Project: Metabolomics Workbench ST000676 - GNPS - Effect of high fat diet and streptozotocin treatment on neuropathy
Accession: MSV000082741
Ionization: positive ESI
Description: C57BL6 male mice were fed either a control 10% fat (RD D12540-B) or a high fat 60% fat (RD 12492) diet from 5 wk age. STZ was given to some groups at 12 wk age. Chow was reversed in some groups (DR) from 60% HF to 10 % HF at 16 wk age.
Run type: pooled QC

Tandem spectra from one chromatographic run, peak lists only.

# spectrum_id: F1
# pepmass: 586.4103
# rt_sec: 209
119.0836   17
135.0782   5
155.1808   3
273.2613   5
281.1408   5
289.2466   6
569.3900   100
586.4105   74

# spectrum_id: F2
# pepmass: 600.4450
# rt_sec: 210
177.0886   14
327.1753   3
414.2769   5
415.2436   7
415.2733   2
532.2787   4
541.3271   4
541.3392   5
583.3935   2
600.4534   100

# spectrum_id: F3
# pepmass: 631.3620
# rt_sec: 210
59.0643   8
101.1061   11
219.1730   100
415.2931   7
520.0181   7

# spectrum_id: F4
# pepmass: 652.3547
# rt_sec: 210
88.1129   13
511.3752   2
635.2887   2
635.3421   2
635.3723   1
652.3501   100

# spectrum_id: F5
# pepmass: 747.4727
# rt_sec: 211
177.0942   7
276.0918   10
438.1945   6
506.1978   37
562.2507   21
618.3186   100
632.5630   7
674.3811   40
730.4381   13
747.4688   70

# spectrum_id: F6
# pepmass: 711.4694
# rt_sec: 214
59.0613   4
219.1750   66
383.3745   2
384.3570   2
653.3133   3
676.4468   4
694.3535   6
694.4573   23
709.1148   4
711.4715   100

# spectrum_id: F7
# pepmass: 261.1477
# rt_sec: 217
98.9747   100
99.9798   17
140.0048   10
141.0058   29
159.0033   63
159.0300   31
160.0409   10

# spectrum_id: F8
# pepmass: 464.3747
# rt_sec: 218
74.0977   28
165.0912   11
171.1363   5
181.0272   7
429.3618   4
447.2863   100
464.3815   77

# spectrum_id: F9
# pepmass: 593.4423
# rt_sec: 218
89.0574   6
279.1535   6
284.3051   2
576.3456   5
576.3592   7
576.3739   8
584.9355   35
593.4443   100

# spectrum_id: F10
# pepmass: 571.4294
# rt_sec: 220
133.0830   2
177.1159   2
341.3481   2
385.3704   2
413.2668   12
428.2584   4
554.4086   3
554.4717   2
562.9127   18
571.4293   100

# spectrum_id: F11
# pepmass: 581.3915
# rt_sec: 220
59.0634   16
125.1147   2
191.1458   12
301.1388   37
302.1412   30
303.1452   30
303.1737   4
521.2662   24
521.3148   8
581.3888   100

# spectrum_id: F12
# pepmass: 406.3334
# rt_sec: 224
133.0656   3
177.0894   10
256.2646   33
406.3344   100

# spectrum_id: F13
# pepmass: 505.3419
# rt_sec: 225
59.0619   13
89.0592   17
133.0833   15
177.1142   17
362.2192   13
447.4052   11
470.3368   16
488.3701   14
496.8741   100
505.3361   77

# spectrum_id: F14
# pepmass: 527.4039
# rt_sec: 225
89.0593   4
133.0842   7
177.1077   3
221.1411   7
341.3201   4
341.3462   4
510.3896   11
518.8826   21
525.7639   5
527.4011   100

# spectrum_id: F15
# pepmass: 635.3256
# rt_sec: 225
163.1127   2
219.1737   3
279.1188   3
361.0945   4
467.1400   9
523.1951   15
523.2220   3
579.2484   5
579.2697   11
635.3230   100

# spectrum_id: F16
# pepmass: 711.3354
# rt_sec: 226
59.0678   3
321.2368   3
667.2950   20
711.3301   100

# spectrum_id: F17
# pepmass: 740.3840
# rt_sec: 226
88.1098   49
413.2616   64
414.2654   100
680.1165   25
738.0195   43
738.0598   26

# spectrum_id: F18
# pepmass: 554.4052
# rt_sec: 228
129.0546   5
147.0679   6
239.2432   3
385.2932   86
403.3037   100
519.3625   6
537.3829   92
554.4099   38

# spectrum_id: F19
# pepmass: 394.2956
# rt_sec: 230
59.0629   86
71.0850   6
149.0224   25
150.0263   28
151.0272   34
152.0323   15
195.1317   4
282.1672   5
377.3290   13
394.2958   100

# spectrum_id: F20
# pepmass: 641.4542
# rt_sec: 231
59.0632   2
301.1484   5
559.3748   4
605.1891   2
624.5166   3
641.4528   100

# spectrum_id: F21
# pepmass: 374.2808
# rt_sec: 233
69.0705   5
88.1091   8
279.1469   10
296.9082   14
314.0267   7
339.1742   12
339.2938   12
339.3081   4
357.2607   46
357.2953   100

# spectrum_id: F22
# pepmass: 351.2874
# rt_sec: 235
239.1616   4
351.2871   100

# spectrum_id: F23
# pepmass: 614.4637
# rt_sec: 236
133.0669   4
177.0903   23
302.1547   2
335.1215   12
336.1234   4
415.2279   6
439.3247   3
467.3594   3
489.0482   3
614.4577   100

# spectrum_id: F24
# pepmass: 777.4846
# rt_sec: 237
219.1705   47
648.3019   7
648.3314   11
648.3701   60
704.4045   7
715.7140   14
717.1572   7
717.2962   11
717.4482   14
777.4861   100

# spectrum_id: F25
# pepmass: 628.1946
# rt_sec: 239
223.0619   22
281.0500   23
341.0170   24
355.0693   67
371.0994   100
429.0908   16
445.1201   30
611.1508   13
611.2799   17
628.1861   60

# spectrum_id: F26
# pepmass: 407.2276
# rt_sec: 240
136.9713   93
164.9665   82
182.9725   28
279.1527   23
295.0952   100
301.1378   24
344.8958   32
347.3026   59
372.3676   27
407.2310   79

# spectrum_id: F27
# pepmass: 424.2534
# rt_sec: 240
71.0895   12
136.9721   65
164.9653   46
182.9782   67
239.1544   9
295.1055   44
323.2270   10
407.2248   100
407.3383   24
407.4081   11

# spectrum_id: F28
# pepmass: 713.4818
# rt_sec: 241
163.1137   6
219.1734   20
416.1539   2
435.3332   1
472.2086   11
528.2748   28
528.3119   1
584.3212   2
584.3453   1
713.4883   100

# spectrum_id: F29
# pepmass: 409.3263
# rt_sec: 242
114.1354   2
149.0224   22
150.0262   11
167.0306   2
168.0351   2
279.1616   3
280.1663   2
391.3614   3
392.2865   37
409.3302   100

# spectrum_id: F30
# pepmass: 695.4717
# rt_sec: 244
219.1735   57
242.1158   5
353.1906   3
407.2644   3
489.1747   8
579.5406   4
580.5388   100
622.3878   6
678.4418   42
695.4739   81
